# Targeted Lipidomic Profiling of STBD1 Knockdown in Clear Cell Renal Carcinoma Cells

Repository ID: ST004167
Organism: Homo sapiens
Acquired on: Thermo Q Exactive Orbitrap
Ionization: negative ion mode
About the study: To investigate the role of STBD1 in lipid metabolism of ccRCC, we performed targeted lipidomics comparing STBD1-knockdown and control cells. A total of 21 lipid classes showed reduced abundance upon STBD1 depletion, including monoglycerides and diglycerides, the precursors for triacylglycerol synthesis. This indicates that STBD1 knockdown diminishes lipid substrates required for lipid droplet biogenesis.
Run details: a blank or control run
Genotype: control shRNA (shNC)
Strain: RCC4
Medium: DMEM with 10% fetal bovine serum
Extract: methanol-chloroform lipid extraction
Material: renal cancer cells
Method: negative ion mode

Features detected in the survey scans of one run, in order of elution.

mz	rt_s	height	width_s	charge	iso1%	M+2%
900.5556	609	1.0e5	13	1	56	27
968.5430	609	6.9e4	13	1	55	22
613.5169	609	5.4e4	7	-	-	-
1534.8968	609	4.8e4	7	-	-	-
754.5519	609	4.7e4	13	1	44	-
882.5842	609	2.3e4	24	-	-	-
950.5653	609	2.0e4	11	-	-	-
949.5561	609	1.9e4	7	-	-	-
1090.5417	609	1.9e4	13	-	-	-
892.6431	609	1.7e4	21	-	-	-
1048.5683	609	1.6e4	10	-	-	-
322.9139	609	1.3e4	16	-	-	-
864.5361	609	1.1e4	8	-	-	-
959.5843	611	1.1e5	8	1	47	-
1027.5715	611	6.0e4	7	-	-	-
822.5389	611	3.5e4	11	-	-	-
933.5728	611	3.3e4	13	1	80	-
1036.5304	611	2.8e4	18	1	70	-
1095.5592	611	2.5e4	7	-	-	-
958.5159	611	2.4e4	13	-	-	-
704.5617	611	2.2e4	16	-	-	-
257.8191	611	2.2e4	13	-	-	-
207.8362	611	1.7e4	26	-	-	-
912.5361	612	9.7e4	10	-	-	-
1440.8954	612	7.7e4	6	1	83	-
265.8509	612	2.1e4	57	-	-	-
1104.5186	612	1.8e4	10	-	-	-
914.5348	612	1.6e4	16	-	-	-
962.5273	612	1.5e4	10	-	-	-
894.5397	612	1.5e4	13	-	-	-
845.5515	614	9.8e4	10	-	-	-
980.5215	614	5.9e4	11	-	-	-
890.5279	614	2.4e4	18	-	-	-
970.4938	614	2.1e4	6	-	-	-
974.5011	614	2.0e4	6	-	-	-
1116.4944	614	1.8e4	6	-	-	-
1011.5461	614	1.5e4	6	-	-	-
994.5584	615	1.0e5	16	1	57	22
802.5763	615	9.5e4	10	1	42	-
848.5550	615	7.8e4	13	1	62	39
730.5759	615	6.1e4	14	1	36	-
1176.7622	615	5.4e4	8	1	70	-
1062.5469	615	5.3e4	13	1	58	-
916.5432	615	4.8e4	13	1	50	65
1048.5098	615	3.8e4	23	1	67	-
742.5025	615	3.3e4	6	-	-	-
920.5553	615	2.7e4	15	-	-	-
275.8795	615	2.4e4	37	-	-	-
988.5411	615	2.4e4	10	-	-	-
870.5633	615	2.1e4	6	-	-	-
904.5734	615	1.6e4	13	-	-	-
1122.5060	615	1.4e4	8	-	-	-
376.9040	615	1.3e4	13	-	-	-
780.5686	617	9.8e4	15	1	51	38
1237.8159	617	6.8e4	6	-	-	-
904.5306	617	4.4e4	6	1	41	-
984.5294	617	4.4e4	10	1	58	69
792.5531	617	3.5e4	10	-	-	-
1130.5339	617	3.4e4	11	1	80	-
1198.5228	617	2.4e4	6	-	-	-
1052.5170	617	2.4e4	23	1	84	60
943.5594	617	2.0e4	6	-	-	-
209.0816	617	1.8e4	37	-	-	-
884.6000	619	6.7e4	21	1	66	-
908.5990	619	3.7e4	11	1	45	-
738.5447	619	3.4e4	13	-	-	-
1056.5287	619	2.4e4	13	-	-	-
269.1759	619	1.9e4	60	-	-	-
213.0766	619	1.9e4	111	-	-	-
810.4933	619	1.7e4	13	-	-	-
233.9304	619	1.5e4	57	-	-	-
798.5300	620	1.1e5	8	1	45	-
801.5737	620	6.4e4	8	-	-	-
301.1664	620	4.7e4	13	-	-	-
952.5869	620	4.0e4	19	-	-	-
231.8709	620	3.4e4	39	-	-	-
325.8623	620	3.0e4	41	-	-	-
934.5022	620	2.9e4	8	-	-	-
1030.4387	620	2.9e4	13	-	-	-
230.9555	620	2.7e4	40	-	-	-
1120.5032	620	2.6e4	16	-	-	-
1124.5165	620	2.4e4	8	-	-	-
211.0972	620	2.4e4	57	-	-	-
289.8857	620	2.3e4	91	-	-	-
826.5138	620	2.2e4	6	-	-	-
976.5832	620	2.2e4	19	-	-	-
231.9173	620	2.0e4	80	-	-	-
814.5099	620	2.0e4	10	-	-	-
960.5162	620	1.8e4	21	-	-	-
870.6244	620	1.4e4	10	-	-	-
313.2023	620	1.3e4	13	-	-	-
269.1395	620	1.1e4	23	-	-	-
1088.5609	620	1.0e4	18	-	-	-
703.5384	622	1.1e5	6	-	-	-
972.4769	622	1.1e5	10	1	55	-
826.4758	622	1.0e5	11	1	45	42
894.4629	622	6.4e4	10	1	54	-
785.5070	622	6.1e4	8	1	65	-
866.5151	622	5.3e4	6	1	49	-
824.5420	622	5.1e4	23	1	32	-
898.4740	622	5.1e4	11	1	60	-
962.4500	622	4.7e4	10	-	-	-
1040.4639	622	4.5e4	11	1	69	-
966.4614	622	4.3e4	11	1	48	-
1453.8987	622	4.0e4	6	-	-	-
315.8335	622	3.7e4	23	-	-	-
1108.4540	622	3.2e4	10	-	-	-
1016.4770	622	3.2e4	10	-	-	-
921.4801	622	3.0e4	10	-	-	-
882.4965	622	2.9e4	10	-	-	-
239.2094	622	2.9e4	6	-	-	-
1474.0615	622	2.8e4	6	-	-	-
950.4861	622	2.6e4	10	-	-	-
1084.4650	622	2.5e4	10	-	-	-
820.4847	622	2.5e4	8	-	-	-
581.5269	622	1.8e4	10	-	-	-
205.9878	622	1.7e4	23	-	-	-
281.2488	622	1.4e4	13	-	-	-
240.8706	622	1.3e4	24	-	-	-
271.9214	622	1.3e4	19	-	-	-
954.5066	623	1.1e5	10	1	76	-
808.5034	623	9.8e4	8	1	40	-
1022.4936	623	7.2e4	10	1	50	-
830.4871	623	6.2e4	8	1	47	-
876.4896	623	5.5e4	10	1	40	-
474.2862	623	5.2e4	10	-	-	-
944.4768	623	4.3e4	8	-	-	-
880.5011	623	4.0e4	8	-	-	-
1090.4813	623	3.3e4	10	1	78	-
259.3491	623	2.9e4	6	-	-	-
378.1537	623	2.8e4	42	-	-	-
243.9529	623	2.7e4	42	-	-	-
892.5304	623	2.7e4	15	-	-	-
1102.4374	623	2.1e4	11	-	-	-
763.3873	623	1.9e4	8	-	-	-
431.2594	623	1.9e4	42	-	-	-
280.9383	623	1.8e4	33	-	-	-
314.2421	623	1.6e4	21	-	-	-
1265.9815	623	1.5e4	37	-	-	-
289.1295	623	1.3e4	21	-	-	-
362.8753	623	1.1e4	16	-	-	-
962.6790	625	6.5e4	6	-	-	-
835.5226	625	5.0e4	11	-	-	-
473.3065	625	4.0e4	49	-	-	-
985.5998	625	3.3e4	10	-	-	-
326.2209	625	3.3e4	67	-	-	-
1034.4497	625	3.2e4	11	-	-	-
248.9864	625	3.2e4	24	-	-	-
852.4865	625	2.7e4	21	-	-	-
1042.4886	625	2.6e4	23	-	-	-
971.4970	625	2.3e4	14	-	-	-
267.8480	625	2.1e4	55	-	-	-
512.1666	625	2.0e4	28	-	-	-
491.3597	625	2.0e4	44	-	-	-
228.1603	625	2.0e4	68	-	-	-
379.2688	625	1.9e4	54	-	-	-
1020.5736	625	1.9e4	19	-	-	-
504.1354	625	1.7e4	23	-	-	-
359.2076	625	1.4e4	10	-	-	-
930.5066	627	5.3e4	11	1	81	-
981.5259	627	4.2e4	11	-	-	-
215.8682	627	3.9e4	111	-	-	-
853.4926	627	3.3e4	11	-	-	-
998.4950	627	3.2e4	10	-	-	-
220.1465	627	2.4e4	80	-	-	-
861.5382	627	2.1e4	18	-	-	-
1117.4998	627	1.6e4	19	-	-	-
572.8525	627	1.3e4	15	-	-	-
241.1080	627	1.2e4	23	-	-	-
436.8773	628	2.0e4	7	-	-	-
646.8567	628	1.9e4	38	-	-	-
504.8646	628	1.8e4	10	-	-	-
744.5162	628	1.8e4	8	-	-	-
976.6274	628	1.8e4	8	-	-	-
992.4770	628	1.4e4	10	-	-	-
790.5622	630	3.6e4	8	-	-	-
1110.4729	630	2.1e4	11	-	-	-
205.8393	630	1.8e4	117	-	-	-
650.8685	630	1.8e4	21	-	-	-
333.9384	630	1.6e4	13	-	-	-
908.6388	632	8.2e4	15	1	52	-
906.5063	632	7.2e4	11	1	42	-
803.6291	632	7.1e4	10	1	42	-
656.8853	632	3.1e4	28	-	-	-
974.4903	632	3.0e4	16	1	53	-
828.4908	632	2.7e4	6	-	-	-
896.4705	632	2.5e4	18	-	-	-
335.8912	632	2.4e4	60	-	-	-
1082.6978	632	2.3e4	8	-	-	-
935.6584	632	2.0e4	15	-	-	-
724.8722	632	1.4e4	11	-	-	-
604.8724	632	1.1e4	7	-	-	-
1010.5540	633	7.5e4	10	1	51	-
1014.7100	633	6.6e4	6	1	65	20
588.5133	633	5.5e4	6	-	-	-
1078.5404	633	4.0e4	8	-	-	-
655.4965	633	3.7e4	10	-	-	-
760.5046	633	3.3e4	6	1	69	42
871.6182	633	3.0e4	8	-	-	-
866.5462	633	2.3e4	6	-	-	-
1024.5070	633	1.9e4	15	-	-	-
798.5637	633	1.7e4	8	-	-	-
1068.5063	633	1.7e4	8	-	-	-
507.8756	633	1.3e4	16	-	-	-
598.5423	635	1.0e5	6	-	-	-
888.5346	635	7.9e4	8	1	54	-
956.5227	635	4.9e4	10	1	41	-
796.5436	635	3.7e4	26	-	-	-
229.9202	635	3.5e4	60	-	-	-
1000.5218	635	2.4e4	13	-	-	-
832.5009	635	2.2e4	13	-	-	-
307.8517	635	1.9e4	36	-	-	-
797.5673	635	1.9e4	16	-	-	-
499.3645	635	1.7e4	13	-	-	-
666.5100	635	1.2e4	16	-	-	-
846.5623	636	8.3e4	10	1	53	-
914.5498	636	3.6e4	8	1	75	-
1212.3774	636	3.2e4	11	-	-	-
862.5586	636	2.7e4	6	1	53	-
217.8652	636	2.5e4	72	-	-	-
982.5330	636	2.0e4	27	-	-	-
241.9462	636	1.8e4	52	-	-	-
1004.5390	636	1.5e4	11	-	-	-
1198.5641	636	1.2e4	13	-	-	-
239.9491	638	6.3e4	32	-	-	-
338.1976	638	3.9e4	13	-	-	-
299.2594	638	3.8e4	54	-	-	-
1159.5085	638	3.1e4	8	-	-	-
1121.5451	638	2.8e4	15	-	-	-
1072.5258	638	2.5e4	13	-	-	-
1214.1043	638	2.5e4	10	-	-	-
299.0023	638	2.4e4	21	-	-	-
975.5396	638	2.4e4	36	-	-	-
303.0915	638	2.1e4	15	-	-	-
1083.5646	638	2.0e4	13	-	-	-
205.9878	638	2.0e4	15	-	-	-
317.8804	638	1.8e4	11	-	-	-
255.1966	638	1.8e4	128	-	-	-
346.0179	638	1.8e4	13	-	-	-
229.1807	638	1.7e4	34	-	-	-
340.2365	638	1.0e4	16	-	-	-
994.5990	640	1.1e5	11	1	52	16
772.5860	640	1.1e5	11	1	49	-
849.5979	640	9.3e4	13	1	50	17
1030.5521	640	6.8e4	13	1	52	-
962.5661	640	6.6e4	11	1	58	-
917.5836	640	5.2e4	16	1	73	-
985.5716	640	4.9e4	13	1	64	-
1098.5383	640	4.8e4	15	1	65	-
836.5410	640	4.3e4	8	-	-	-
1620.2151	640	4.2e4	8	1	125	77
1166.5276	640	4.2e4	15	1	72	-
1240.5314	640	4.0e4	16	1	62	-
1014.5737	640	3.9e4	6	1	69	-
249.1380	640	3.8e4	13	-	-	-
1688.2035	640	3.7e4	8	1	83	-
248.8099	640	3.7e4	13	-	-	-
1053.5563	640	3.4e4	13	1	69	-
248.9863	640	3.3e4	16	-	-	-
607.5232	640	1.9e4	8	-	-	-
299.9608	640	1.9e4	62	-	-	-
214.1446	640	1.8e4	31	-	-	-
972.5163	640	1.7e4	8	-	-	-
225.9599	640	1.4e4	18	-	-	-
1026.5408	641	8.8e4	16	1	65	53
829.6455	641	6.9e4	19	1	58	-
229.8740	641	6.6e4	94	-	-	-
916.5784	641	4.9e4	11	-	-	-
946.5861	641	4.5e4	11	1	69	-
848.5958	641	4.5e4	11	-	-	-
832.5252	641	4.4e4	10	-	-	-
1162.5155	641	4.3e4	13	1	48	-
884.5692	641	4.2e4	10	1	89	-
984.5642	641	3.1e4	15	-	-	-
923.6475	641	3.1e4	15	-	-	-
279.8567	641	2.9e4	94	-	-	-
1091.5219	641	2.7e4	13	1	94	-
952.5627	641	2.5e4	8	-	-	-
897.6326	641	2.4e4	13	-	-	-
241.1808	641	2.4e4	68	-	-	-
285.9085	641	1.9e4	45	-	-	-
299.2229	641	1.9e4	15	-	-	-
239.0925	641	1.6e4	15	-	-	-
225.1492	641	1.4e4	10	-	-	-
866.5906	641	1.3e4	18	-	-	-
1172.5457	643	6.5e4	15	1	71	22
1094.5286	643	6.4e4	16	1	68	52
1062.5859	643	5.4e4	13	1	48	-
285.2073	643	3.6e4	148	-	-	-
1052.5485	643	3.1e4	13	-	-	-
1042.5209	643	3.0e4	26	1	66	-
1130.5736	643	2.4e4	16	-	-	-
1120.5351	643	2.2e4	16	-	-	-
991.6361	643	1.8e4	8	-	-	-
1082.5596	643	1.7e4	8	-	-	-
289.9320	643	1.3e4	16	-	-	-
283.2283	643	1.0e4	11	-	-	-
564.5362	645	4.2e4	6	-	-	-
866.6506	645	3.8e4	7	1	50	-
1308.5192	645	2.4e4	16	-	-	-
940.5489	645	1.9e4	8	-	-	-
322.9141	645	1.7e4	8	-	-	-
255.1240	645	1.2e4	10	-	-	-
724.5193	646	1.2e5	6	1	46	-
678.5292	646	8.3e4	6	1	58	-
644.4627	646	6.5e4	6	-	-	-
646.4606	646	6.0e4	6	-	-	-
888.5748	646	2.7e4	16	-	-	-
257.1394	646	1.7e4	32	-	-	-
468.8975	646	1.4e4	10	-	-	-
500.8528	646	1.1e4	12	-	-	-
202.1162	646	1.1e4	18	-	-	-
786.5275	648	7.9e4	10	1	44	-
578.8697	648	3.2e4	10	-	-	-
724.8728	648	1.4e4	6	-	-	-
854.5137	649	3.7e4	7	-	-	-
778.5994	649	2.7e4	6	-	-	-
308.9164	649	1.9e4	26	-	-	-
1494.9313	649	1.6e4	6	-	-	-
240.9283	649	1.4e4	10	-	-	-
1602.8841	651	5.5e4	6	1	95	-
377.2730	651	1.8e4	65	-	-	-
368.2677	651	1.5e4	13	-	-	-
328.1687	651	1.4e4	47	-	-	-
792.5981	653	1.1e5	8	1	40	-
868.6121	653	1.1e5	6	1	36	-
820.5487	653	8.2e4	13	1	55	-
265.1482	653	7.4e4	81	-	-	-
804.6138	653	7.1e4	12	1	43	-
421.2270	653	2.5e4	18	-	-	-
956.5214	653	2.5e4	11	-	-	-
283.2644	653	2.2e4	99	-	-	-
209.0816	653	2.1e4	8	-	-	-
207.1386	653	2.0e4	82	-	-	-
915.6063	653	2.0e4	6	-	-	-
1265.9824	653	1.8e4	26	-	-	-
1512.0980	654	1.1e5	8	1	64	36
636.5575	654	9.3e4	7	-	-	-
906.5466	654	6.7e4	13	1	62	-
1580.0856	654	5.6e4	6	-	-	-
626.5282	654	5.4e4	8	-	-	-
828.5222	654	4.7e4	10	-	-	-
844.4797	654	4.5e4	7	1	45	-
1071.4581	654	3.9e4	7	-	-	-
1003.4705	654	3.7e4	10	1	89	-
896.5077	654	3.3e4	8	-	-	-
247.1186	654	3.3e4	98	-	-	-
1290.8498	654	3.1e4	7	-	-	-
1142.4502	654	3.0e4	13	1	56	-
960.4754	654	2.4e4	6	-	-	-
1532.1666	654	2.3e4	8	-	-	-
887.4893	654	1.9e4	8	-	-	-
1100.4689	654	1.7e4	10	-	-	-
227.1650	654	1.7e4	54	-	-	-
270.2158	654	1.7e4	81	-	-	-
1365.9747	654	1.6e4	90	-	-	-
1032.4848	654	1.6e4	11	-	-	-
327.2180	654	1.4e4	52	-	-	-
289.1296	654	1.4e4	44	-	-	-
208.0975	654	1.3e4	16	-	-	-
938.4892	656	1.1e5	10	1	57	48
942.5003	656	1.1e5	8	1	43	-
1490.1169	656	1.1e5	6	1	83	-
1084.4922	656	1.0e5	10	1	61	14
1006.4770	656	7.7e4	11	1	51	41
743.5538	656	7.0e4	6	-	-	-
1010.4885	656	6.7e4	10	1	58	-
864.5090	656	5.7e4	8	1	29	-
782.5326	656	5.1e4	8	1	41	-
897.5207	656	5.0e4	10	1	40	-
842.5294	656	4.9e4	10	1	49	-
1078.4756	656	4.9e4	8	1	51	-
926.5225	656	4.7e4	8	1	52	-
1152.4799	656	4.6e4	13	1	75	28
884.6387	656	4.5e4	16	1	53	-
1074.4638	656	4.4e4	10	1	56	59
782.5704	656	4.4e4	10	-	-	-
974.5339	656	4.0e4	16	-	-	-
248.7804	656	4.0e4	10	-	-	-
202.9392	656	3.9e4	33	-	-	-
994.5095	656	3.6e4	6	1	56	-
889.4812	656	3.5e4	6	-	-	-
249.1680	656	3.4e4	10	-	-	-
248.9848	656	3.1e4	39	-	-	-
1146.4624	656	2.7e4	10	-	-	-
1033.4931	656	2.7e4	8	-	-	-
201.9404	656	2.7e4	31	-	-	-
1220.4669	656	2.5e4	13	1	79	-
850.5193	656	2.4e4	7	-	-	-
1214.4513	656	2.3e4	10	-	-	-
227.0923	656	2.3e4	49	-	-	-
222.8779	656	2.1e4	90	-	-	-
457.3178	656	2.0e4	16	-	-	-
860.4727	656	2.0e4	8	-	-	-
207.8364	656	2.0e4	83	-	-	-
225.1493	656	1.6e4	23	-	-	-
241.1082	656	1.4e4	60	-	-	-
206.0817	656	1.2e4	11	-	-	-
239.1651	656	1.2e4	28	-	-	-
1399.8054	658	8.8e4	7	-	-	-
